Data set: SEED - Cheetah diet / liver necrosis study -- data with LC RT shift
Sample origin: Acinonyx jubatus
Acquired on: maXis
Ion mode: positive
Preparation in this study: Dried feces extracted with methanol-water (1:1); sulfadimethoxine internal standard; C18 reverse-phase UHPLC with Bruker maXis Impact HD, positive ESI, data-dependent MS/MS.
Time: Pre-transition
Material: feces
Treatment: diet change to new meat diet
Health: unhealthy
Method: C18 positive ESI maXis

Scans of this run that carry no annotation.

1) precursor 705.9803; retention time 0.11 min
strong (>30%): 644.010 705.976
medium (5-30%): 602.021 645.015 622.032 646.012

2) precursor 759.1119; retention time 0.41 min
strong (>30%): 622.029 121.065
medium (5-30%): 623.031 138.092

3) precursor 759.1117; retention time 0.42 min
strong (>30%): 622.029 121.065
medium (5-30%): 623.032 138.092
weak (<5%): 122.068

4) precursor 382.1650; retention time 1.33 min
strong (>30%): 184.029 202.039
medium (5-30%): 220.051 283.096 174.044 138.026 156.035
weak (<5%): 84.960 203.039 192.052 185.034 222.042

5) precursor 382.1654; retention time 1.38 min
strong (>30%): 184.030 202.040
medium (5-30%): 220.050 283.099 301.107 185.031 156.034 174.043
weak (<5%): 138.024 203.044 206.031

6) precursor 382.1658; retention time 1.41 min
strong (>30%): 184.029 202.039
medium (5-30%): 220.052 283.098 84.961 174.043 185.032 138.022

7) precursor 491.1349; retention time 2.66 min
strong (>30%): 223.072 195.078
medium (5-30%): 393.071 236.055 227.050 294.147 411.084 261.028 132.065 133.051 224.076 291.038 321.046 359.090 196.080 363.065 293.072 179.086 166.052 170.993 152.027 322.146

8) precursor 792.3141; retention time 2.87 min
strong (>30%): 246.134 264.145 396.186
medium (5-30%): 133.052 200.130 528.228 247.136 228.124 660.263 265.092 218.138 792.320 115.038 247.080 204.087 265.153 510.222 397.189 483.218
weak (<5%): 173.093 229.073 529.234

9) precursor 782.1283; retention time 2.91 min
strong (>30%): 144.081
medium (5-30%): 161.108 622.028 145.084
weak (<5%): 623.028

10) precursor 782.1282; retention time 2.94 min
strong (>30%): 144.081
medium (5-30%): 622.028 161.108 145.085

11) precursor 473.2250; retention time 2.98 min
strong (>30%): 223.072 195.077
medium (5-30%): 116.071 224.075 294.146 196.080 322.141
weak (<5%): 213.088 232.144

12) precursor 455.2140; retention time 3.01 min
strong (>30%): 223.072 195.077
medium (5-30%): 224.075 196.080 116.071 294.146 322.140
weak (<5%): 132.066 232.145 161.071 166.052

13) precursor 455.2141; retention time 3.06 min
strong (>30%): 223.072 195.077
medium (5-30%): 116.071 224.075 294.145 196.080 322.140
weak (<5%): 232.145 166.050 122.060 161.072

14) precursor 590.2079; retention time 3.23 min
strong (>30%): 177.055 179.071
medium (5-30%): 137.060 178.059 309.097 173.092 311.111 441.140 145.029
weak (<5%): 129.102 116.071

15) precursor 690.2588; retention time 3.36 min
strong (>30%): 177.055
medium (5-30%): 309.098 179.070 178.058 441.138 173.093 690.255 558.221 310.101
weak (<5%): 311.112 456.244 137.060 145.029 250.127 442.143 147.077 155.082 560.233

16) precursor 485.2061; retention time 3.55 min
strong (>30%): 223.072 195.077
medium (5-30%): 116.071 224.075 322.140 294.145
weak (<5%): 232.144

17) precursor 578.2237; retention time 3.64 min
strong (>30%): 177.056
medium (5-30%): 309.097 178.059 173.092 145.029
weak (<5%): 129.103 136.077 70.065 230.119 116.071 86.097

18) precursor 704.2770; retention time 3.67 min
strong (>30%): 177.056
medium (5-30%): 309.098 173.093 179.070 178.059
weak (<5%): 230.114 145.030 70.067 246.134 441.139 136.078 143.081 155.083 129.104 116.071 189.087

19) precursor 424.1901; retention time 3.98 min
strong (>30%): 180.102
medium (5-30%): 181.106 303.172 124.076 208.097
weak (<5%): 162.092 304.173 120.081

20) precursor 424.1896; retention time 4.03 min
strong (>30%): 180.102 181.106
medium (5-30%): 124.077 166.088 208.098 303.170 162.094 125.078 328.250 304.178 182.111 245.075 85.028 235.104 373.199 166.064
weak (<5%): 251.144 89.060 295.192 184.068 267.126 166.127

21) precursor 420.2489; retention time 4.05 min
strong (>30%): 180.102
medium (5-30%): 418.281 303.169 124.074 120.081 181.104 418.159
weak (<5%): 239.170 132.081 195.137 400.144 382.138 137.061 126.022 144.102 193.161 130.064 166.124 246.070

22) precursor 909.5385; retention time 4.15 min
strong (>30%): 470.260 693.428 909.534 217.118 694.433 327.204
medium (5-30%): 173.090 471.263 412.293 299.210 254.150 155.082 440.285 230.116 580.346 129.103 228.134 367.234 695.438 189.089 177.056 675.414

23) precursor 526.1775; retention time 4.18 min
strong (>30%): 503.162 485.151
medium (5-30%): 504.167 486.154 387.186 369.171 505.158 405.198 423.206 521.177 180.102 467.138
weak (<5%): 487.155 148.004 110.071 388.185

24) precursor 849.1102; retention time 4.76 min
strong (>30%): 579.059 271.060 597.069 363.040 345.029 580.064
medium (5-30%): 327.019 309.007 598.072 272.064 364.042 346.029 581.070 565.067
weak (<5%): 444.032 310.014 328.023 464.282 437.037

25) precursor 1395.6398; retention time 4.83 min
strong (>30%): 289.092 169.050
medium (5-30%): 229.071 109.029 439.356 457.370 127.039 290.096 421.347 163.061 271.082 440.360 458.370 170.054 141.020
weak (<5%): 211.060 422.351 615.388 145.050 187.060

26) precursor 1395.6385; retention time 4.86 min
strong (>30%): 289.092 229.070 169.051
medium (5-30%): 439.356 290.097 457.369 187.061 163.061 421.349 127.040 109.028 230.073 422.350
weak (<5%): 440.361 141.018 211.064 458.365 170.051

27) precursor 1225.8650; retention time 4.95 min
strong (>30%): 373.274 355.263
medium (5-30%): 374.278 407.276 356.268 391.285 389.268
weak (<5%): 375.282 371.258 337.250 799.567 392.287

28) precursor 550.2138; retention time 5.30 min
strong (>30%): 527.198 447.242 509.186 411.221 429.231 528.201
medium (5-30%): 545.210 448.248 510.190 412.222 430.238 511.209 449.247 493.194 393.212 546.214
weak (<5%): 355.268 413.232 269.189 491.177 548.368 547.322

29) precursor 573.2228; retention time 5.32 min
strong (>30%): 448.139
medium (5-30%): 449.142 166.087 283.060
weak (<5%): 450.147 284.062

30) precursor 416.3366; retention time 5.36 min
strong (>30%): 295.145 166.087
medium (5-30%): 130.065 180.103 280.121
weak (<5%): 296.147

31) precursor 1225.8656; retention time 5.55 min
strong (>30%): 373.274 355.264
medium (5-30%): 374.278 817.580 356.267 818.583 799.569 391.285
weak (<5%): 800.574 375.281 819.587

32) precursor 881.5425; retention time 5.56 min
strong (>30%): 355.264 373.274 357.279
medium (5-30%): 356.267 374.277 358.283
weak (<5%): 339.270 337.253 375.285 391.285

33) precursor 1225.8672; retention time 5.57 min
strong (>30%): 373.274 355.264
medium (5-30%): 374.278 817.580 356.266 818.583 391.283 799.571
weak (<5%): 375.280 800.573

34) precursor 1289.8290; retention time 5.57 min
strong (>30%): 373.275 355.264
medium (5-30%): 374.278 817.579 356.268 818.583 357.277
weak (<5%): 391.285 799.574 800.570 375.284

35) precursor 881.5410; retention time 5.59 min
strong (>30%): 355.264 373.274 357.279
medium (5-30%): 356.267 374.279 358.283 337.256
weak (<5%): 339.266 375.286 371.257 386.288 245.154 353.248

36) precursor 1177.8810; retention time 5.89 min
strong (>30%): 357.280
medium (5-30%): 375.290 358.283 376.293 339.269
weak (<5%): 359.286

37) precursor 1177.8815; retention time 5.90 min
strong (>30%): 357.279
medium (5-30%): 358.283 375.289 376.293 339.269
weak (<5%): 359.286

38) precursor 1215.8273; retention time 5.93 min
strong (>30%): 823.537 824.541
medium (5-30%): 825.544 805.528
weak (<5%): 841.549 806.532 1215.832

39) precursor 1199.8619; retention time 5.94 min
strong (>30%): 415.282
medium (5-30%): 413.267 416.286 807.559 808.559 414.271
weak (<5%): 412.145 805.547 809.571

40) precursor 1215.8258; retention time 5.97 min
strong (>30%): 821.520 820.508 819.506 822.521 825.522 435.250
medium (5-30%): 823.523 826.525 436.254 824.519 837.514 827.534
weak (<5%): 838.518

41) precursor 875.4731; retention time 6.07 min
strong (>30%): 875.474
weak (<5%): 437.195 187.062 423.360 247.081 446.224 446.728 438.197 127.039 487.267 505.284 872.463 440.357 355.265 401.113 872.965 447.238 145.049 189.166 169.050 873.443 180.103

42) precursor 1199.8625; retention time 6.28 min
strong (>30%): 415.282
medium (5-30%): 416.285 807.572 433.293 808.575
weak (<5%): 417.288 434.296

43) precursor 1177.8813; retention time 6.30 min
strong (>30%): 357.279 358.282 375.289
medium (5-30%): 785.590 786.593 339.268 376.292 359.285 767.579
weak (<5%): 393.299 787.596 340.272 768.583

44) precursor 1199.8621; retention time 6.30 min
strong (>30%): 415.282
medium (5-30%): 416.285 807.572 433.293 808.575
weak (<5%): 417.288 434.295

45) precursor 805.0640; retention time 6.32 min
strong (>30%): 415.282
medium (5-30%): 357.279 416.286 413.266 433.292 358.283 414.270
weak (<5%): 608.418 608.918

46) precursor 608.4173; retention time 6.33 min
strong (>30%): 357.279 431.247 449.257
medium (5-30%): 358.282 467.267 432.249 450.262 447.242 429.232 413.237 247.169
weak (<5%): 215.180 275.201 161.133 339.267 359.285 468.273

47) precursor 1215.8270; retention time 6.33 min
strong (>30%): 823.537 824.541
medium (5-30%): 825.543 821.521 822.526 431.255

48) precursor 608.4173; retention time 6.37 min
strong (>30%): 165.092
medium (5-30%): 357.279 166.096 431.247 449.258 358.284
weak (<5%): 447.242 467.267 432.253 429.230 450.265

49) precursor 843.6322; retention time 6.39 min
strong (>30%): 397.310 415.321
medium (5-30%): 398.314 416.325 357.279
weak (<5%): 395.294 358.286 399.322 413.305 379.299

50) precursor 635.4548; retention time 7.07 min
strong (>30%): 355.216 337.206
medium (5-30%): 356.219 338.209 373.225 319.195 635.457 261.101
weak (<5%): 243.093

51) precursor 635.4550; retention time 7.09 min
strong (>30%): 355.216 337.205
medium (5-30%): 356.217 338.210 335.135 319.194 373.225 635.452 357.223 224.068 261.103
weak (<5%): 348.135 347.133 353.196 353.174

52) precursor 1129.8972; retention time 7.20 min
strong (>30%): 359.295
medium (5-30%): 360.298 341.284 323.274
weak (<5%): 342.288 361.302 195.138 177.164

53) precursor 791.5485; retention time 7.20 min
strong (>30%): 451.273 433.263 791.547 415.253
medium (5-30%): 434.266 452.276 399.326 416.256 397.241 453.278 126.023 359.294
weak (<5%): 287.236 175.149 149.132 412.250

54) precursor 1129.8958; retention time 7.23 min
strong (>30%): 359.295
medium (5-30%): 360.299 341.285
weak (<5%): 323.273 195.138 361.302 149.134 263.201 209.154 245.227

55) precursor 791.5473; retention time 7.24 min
strong (>30%): 451.274 433.260 791.545 415.251
medium (5-30%): 452.276 434.266 416.258 397.241
weak (<5%): 435.267 453.273 398.245 359.298 469.285 383.328 399.324

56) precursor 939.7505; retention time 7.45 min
strong (>30%): 639.486 640.489 357.232
medium (5-30%): 375.242 339.222 345.238 641.491 358.235
weak (<5%): 340.225

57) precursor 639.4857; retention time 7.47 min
strong (>30%): 339.220 357.232 375.243
medium (5-30%): 321.210 358.234 639.483 340.223
weak (<5%): 322.220 341.211 376.244 319.227 359.234 339.146 123.042

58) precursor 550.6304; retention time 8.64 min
strong (>30%): 550.628
medium (5-30%): 355.071 223.065 299.065
weak (<5%): 266.999 225.043 298.347 285.013 281.053 207.035 356.070

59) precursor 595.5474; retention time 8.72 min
strong (>30%): 595.547
medium (5-30%): 577.534 578.535 579.547 310.318
weak (<5%): 121.103 184.891 313.295 325.252 95.016 343.267 331.303 113.077 123.041 593.431 309.328 237.109 247.239 193.083 131.053 93.074 267.116

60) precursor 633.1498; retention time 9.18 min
strong (>30%): 633.150
medium (5-30%): 223.065 357.068
weak (<5%): 299.065 301.064 287.007 284.816 358.068 355.067 373.096 630.469 356.073 181.084 286.011 179.107 237.107 283.051 224.063 431.086 210.079 319.194 225.048
